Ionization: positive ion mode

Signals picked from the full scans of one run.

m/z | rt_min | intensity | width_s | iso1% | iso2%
441.149 | 4.90 | 5.8e2 | 5 | - | -
238.044 | 4.90 | 2.5e2 | 6 | 23 | -
313.031 | 4.90 | 1.7e2 | 6 | - | -
315.028 | 4.90 | 8.8e1 | 6 | - | -
956.192 | 4.90 | 7.2e1 | 5 | - | -
549.053 | 4.90 | 6.0e1 | 4 | - | -
221.086 | 4.90 | 5.3e1 | 9 | - | -
239.546 | 4.90 | 5.0e1 | 5 | - | -
511.069 | 4.90 | 4.1e1 | 4 | - | -
179.075 | 4.91 | 3.5e2 | 8 | - | -
147.049 | 4.91 | 2.3e2 | 9 | - | -
314.027 | 4.91 | 7.5e1 | 7 | - | -
546.051 | 4.91 | 6.7e1 | 6 | - | -
321.021 | 4.91 | 6.5e1 | 8 | - | -
535.016 | 4.95 | 6.0e1 | 17 | - | -
114.040 | 4.98 | 6.3e1 | 3 | - | -
184.990 | 4.98 | 5.4e1 | 12 | - | -
140.960 | 5.02 | 4.3e1 | 10 | - | -
812.275 | 5.05 | 5.2e1 | 5 | - | -
434.090 | 5.05 | 4.2e1 | 6 | - | -
503.206 | 5.07 | 1.0e2 | 4 | - | -
343.128 | 5.17 | 1.1e2 | 4 | - | -
534.184 | 5.17 | 9.3e1 | 3 | - | -
325.117 | 5.17 | 9.1e1 | 6 | - | -
373.135 | 5.17 | 3.5e1 | 8 | - | -
113.967 | 5.19 | 3.6e1 | 23 | - | -
535.194 | 5.20 | 1.3e2 | 6 | 35 | -
179.076 | 5.20 | 4.4e1 | 9 | - | -
639.132 | 5.20 | 3.5e1 | 6 | - | -
637.127 | 5.22 | 6.7e1 | 7 | - | -
833.207 | 5.24 | 7.0e1 | 6 | - | -
517.184 | 5.25 | 3.6e2 | 6 | 31 | -
487.174 | 5.25 | 8.2e1 | 6 | - | -
140.999 | 5.25 | 4.5e1 | 26 | - | -
101.968 | 5.25 | 3.8e1 | 50 | - | -
119.090 | 5.31 | 6.8e1 | 6 | - | -
505.133 | 5.32 | 1.5e2 | 3 | 51 | -
469.063 | 5.32 | 1.4e2 | 5 | - | -
697.255 | 5.32 | 1.0e2 | 3 | - | -
970.383 | 5.32 | 5.7e1 | 3 | - | -
160.080 | 5.37 | 5.4e1 | 19 | - | -
138.983 | 5.41 | 5.8e1 | 45 | - | -
859.313 | 5.41 | 3.6e1 | 8 | - | -
343.125 | 5.42 | 5.6e1 | 4 | - | -
351.101 | 5.42 | 4.7e1 | 5 | - | -
184.990 | 5.44 | 5.0e1 | 6 | - | -
111.021 | 5.48 | 7.1e1 | 10 | - | -
101.969 | 5.49 | 4.8e1 | 10 | - | -
133.979 | 5.49 | 4.3e1 | 54 | - | -
140.995 | 5.51 | 5.4e1 | 20 | - | -
139.991 | 5.51 | 3.9e1 | 7 | - | -
505.135 | 5.54 | 1.1e2 | 7 | 31 | -
141.968 | 5.54 | 3.6e1 | 8 | - | -
113.966 | 5.54 | 3.5e1 | 18 | - | -
387.122 | 5.59 | 5.7e1 | 3 | - | -
487.176 | 5.61 | 7.1e1 | 9 | 34 | -
517.184 | 5.63 | 2.0e2 | 9 | 35 | -
141.963 | 5.65 | 4.6e1 | 16 | - | -
139.993 | 5.65 | 3.9e1 | 22 | - | -
202.131 | 5.68 | 3.5e2 | 5 | - | -
140.998 | 5.75 | 4.6e1 | 7 | - | -
139.989 | 5.75 | 4.4e1 | 9 | - | -
117.964 | 5.80 | 8.7e1 | 306 | - | -
138.984 | 5.83 | 7.0e1 | 62 | - | -
154.971 | 5.83 | 4.1e1 | 32 | - | -
321.117 | 5.85 | 1.2e2 | 3 | - | -
158.967 | 5.90 | 8.5e1 | 132 | - | -
141.964 | 5.93 | 5.0e1 | 7 | - | -
534.060 | 6.02 | 2.4e2 | 4 | - | -
236.121 | 6.02 | 1.4e2 | 4 | - | -
239.098 | 6.02 | 7.6e1 | 7 | - | -
454.098 | 6.02 | 5.1e1 | 4 | - | -
550.054 | 6.02 | 4.7e1 | 5 | - | -
137.969 | 6.05 | 4.5e1 | 75 | - | -
336.115 | 6.10 | 7.6e2 | 5 | 23 | -
160.080 | 6.10 | 3.3e2 | 5 | 11 | -
335.108 | 6.10 | 2.6e2 | 7 | - | -
304.090 | 6.10 | 1.1e2 | 4 | - | -
130.068 | 6.10 | 5.4e1 | 4 | - | -
139.992 | 6.10 | 3.9e1 | 19 | - | -
153.059 | 6.14 | 6.6e1 | 9 | - | -
829.258 | 6.14 | 5.6e1 | 7 | - | -
416.103 | 6.16 | 1.2e2 | 7 | 33 | -
365.133 | 6.16 | 1.2e2 | 7 | - | -
678.164 | 6.16 | 1.1e2 | 6 | - | -
499.177 | 6.16 | 9.5e1 | 5 | 35 | -
677.160 | 6.16 | 8.8e1 | 7 | - | -
679.167 | 6.16 | 7.9e1 | 7 | - | -
313.030 | 6.16 | 7.6e1 | 7 | - | -
883.199 | 6.16 | 6.1e1 | 8 | 72 | 78
798.318 | 6.16 | 5.5e1 | 8 | - | -
779.322 | 6.16 | 5.2e1 | 8 | - | -
919.174 | 6.16 | 4.9e1 | 6 | - | -
406.097 | 6.16 | 4.9e1 | 7 | - | -
743.273 | 6.16 | 4.8e1 | 5 | - | -
177.059 | 6.16 | 4.6e1 | 11 | - | -
517.182 | 6.17 | 3.2e3 | 6 | 35 | 8
808.328 | 6.17 | 3.0e3 | 6 | 43 | 14
535.194 | 6.17 | 2.7e3 | 6 | 32 | 7
819.253 | 6.17 | 1.0e3 | 6 | 84 | -
487.173 | 6.17 | 5.2e2 | 6 | 29 | -
893.230 | 6.17 | 4.8e2 | 8 | 45 | 50
813.283 | 6.17 | 4.1e2 | 6 | 46 | 18
822.330 | 6.17 | 3.9e2 | 5 | - | -
773.287 | 6.17 | 3.8e2 | 6 | 43 | -
1214.398 | 6.17 | 3.6e2 | 5 | 126 | -
339.111 | 6.17 | 3.1e2 | 8 | - | -
845.219 | 6.17 | 2.5e2 | 7 | 42 | 76
601.212 | 6.17 | 2.5e2 | 7 | 33 | -
844.213 | 6.17 | 2.2e2 | 6 | - | -
424.109 | 6.17 | 2.1e2 | 8 | - | -
1598.636 | 6.17 | 1.8e2 | 4 | 92 | -
475.090 | 6.17 | 1.7e2 | 9 | 29 | 50
878.370 | 6.17 | 1.6e2 | 5 | - | -
355.127 | 6.17 | 1.6e2 | 6 | 20 | -
790.291 | 6.17 | 1.5e2 | 7 | - | -
797.302 | 6.17 | 1.5e2 | 6 | - | -
791.295 | 6.17 | 1.4e2 | 6 | 56 | -
818.247 | 6.17 | 1.4e2 | 6 | 78 | -
870.343 | 6.17 | 1.2e2 | 6 | 53 | -
373.137 | 6.17 | 1.0e2 | 5 | - | -
425.107 | 6.17 | 1.0e2 | 7 | 44 | -
886.227 | 6.17 | 9.2e1 | 7 | - | -
415.605 | 6.17 | 9.1e1 | 7 | 43 | -
651.140 | 6.17 | 8.7e1 | 7 | - | -
179.078 | 6.17 | 8.5e1 | 6 | - | -
810.749 | 6.17 | 8.1e1 | 6 | - | -
423.139 | 6.17 | 8.0e1 | 4 | - | -
1290.473 | 6.17 | 8.0e1 | 4 | - | -
619.221 | 6.17 | 7.9e1 | 6 | - | -
1217.411 | 6.17 | 7.6e1 | 5 | - | -
648.136 | 6.17 | 6.2e1 | 7 | - | -
1213.894 | 6.17 | 6.0e1 | 4 | - | -
682.187 | 6.17 | 5.9e1 | 4 | - | -
401.092 | 6.17 | 5.3e1 | 5 | - | -
1199.896 | 6.17 | 5.0e1 | 5 | - | -
203.076 | 6.17 | 4.6e1 | 7 | - | -
806.259 | 6.17 | 3.8e1 | 6 | - | -
526.158 | 6.19 | 4.0e2 | 5 | - | -
505.184 | 6.19 | 2.3e2 | 10 | - | -
424.105 | 6.19 | 1.8e2 | 8 | - | -
326.069 | 6.19 | 1.3e2 | 7 | 41 | -
571.201 | 6.19 | 9.3e1 | 5 | - | -
400.098 | 6.19 | 8.5e1 | 7 | 48 | -
849.224 | 6.19 | 8.2e1 | 7 | - | -
804.243 | 6.19 | 8.1e1 | 5 | 91 | -
528.160 | 6.19 | 7.7e1 | 4 | - | -
327.068 | 6.19 | 7.2e1 | 7 | - | -
179.075 | 6.19 | 6.4e1 | 7 | - | -
473.083 | 6.19 | 6.4e1 | 10 | - | -
892.388 | 6.19 | 6.2e1 | 6 | - | -
817.230 | 6.19 | 4.7e1 | 7 | - | -
653.135 | 6.19 | 4.1e1 | 9 | - | -
991.130 | 6.19 | 3.8e1 | 8 | 95 | 93
778.315 | 6.21 | 1.0e2 | 9 | - | -
140.956 | 6.24 | 5.1e1 | 99 | - | -
113.969 | 6.24 | 5.1e1 | 63 | - | -
101.970 | 6.24 | 4.1e1 | 12 | - | -
143.964 | 6.27 | 1.3e2 | 560 | - | -
184.989 | 6.31 | 5.0e1 | 8 | - | -
140.995 | 6.33 | 5.0e1 | 14 | - | -
111.023 | 6.34 | 5.2e1 | 16 | - | -
133.979 | 6.34 | 4.5e1 | 110 | - | -
239.098 | 6.38 | 1.1e2 | 6 | - | -
792.309 | 6.38 | 9.9e1 | 8 | - | -
425.107 | 6.38 | 9.2e1 | 8 | 31 | -
179.075 | 6.38 | 8.1e1 | 10 | - | -
829.254 | 6.38 | 5.9e1 | 10 | - | -
919.186 | 6.38 | 4.9e1 | 5 | - | -
313.030 | 6.38 | 4.6e1 | 8 | - | -
499.176 | 6.38 | 4.6e1 | 12 | - | -
834.339 | 6.38 | 4.4e1 | 11 | - | -
899.215 | 6.38 | 3.9e1 | 6 | - | -
1603.582 | 6.38 | 3.8e1 | 8 | 140 | -
808.329 | 6.39 | 2.9e3 | 7 | 41 | 14
535.195 | 6.39 | 2.3e3 | 7 | 31 | 8
819.250 | 6.39 | 5.7e2 | 6 | 87 | -
822.342 | 6.39 | 3.6e2 | 7 | 43 | -
893.228 | 6.39 | 3.5e2 | 7 | 48 | 57
813.284 | 6.39 | 3.5e2 | 8 | - | -
1598.622 | 6.39 | 3.2e2 | 5 | 81 | 44
601.208 | 6.39 | 2.7e2 | 13 | - | -
339.103 | 6.39 | 1.9e2 | 6 | - | -
424.110 | 6.39 | 1.8e2 | 7 | 41 | -
1214.397 | 6.39 | 1.2e2 | 5 | 102 | -
836.354 | 6.39 | 1.1e2 | 12 | 54 | -
571.202 | 6.39 | 1.1e2 | 13 | 32 | 10
373.139 | 6.39 | 1.0e2 | 7 | 30 | -
821.747 | 6.39 | 9.7e1 | 7 | - | -
797.301 | 6.39 | 8.8e1 | 12 | 69 | 31
852.361 | 6.39 | 8.7e1 | 6 | - | -
365.132 | 6.39 | 7.9e1 | 7 | - | -
774.290 | 6.39 | 7.0e1 | 6 | - | -
815.273 | 6.39 | 6.6e1 | 6 | - | -
886.218 | 6.39 | 5.0e1 | 13 | - | -
664.153 | 6.39 | 4.8e1 | 7 | - | -
203.076 | 6.39 | 4.6e1 | 8 | - | -
807.302 | 6.39 | 3.5e1 | 8 | - | -
743.280 | 6.39 | 3.5e1 | 5 | - | -
475.087 | 6.41 | 3.2e2 | 6 | 24 | 52
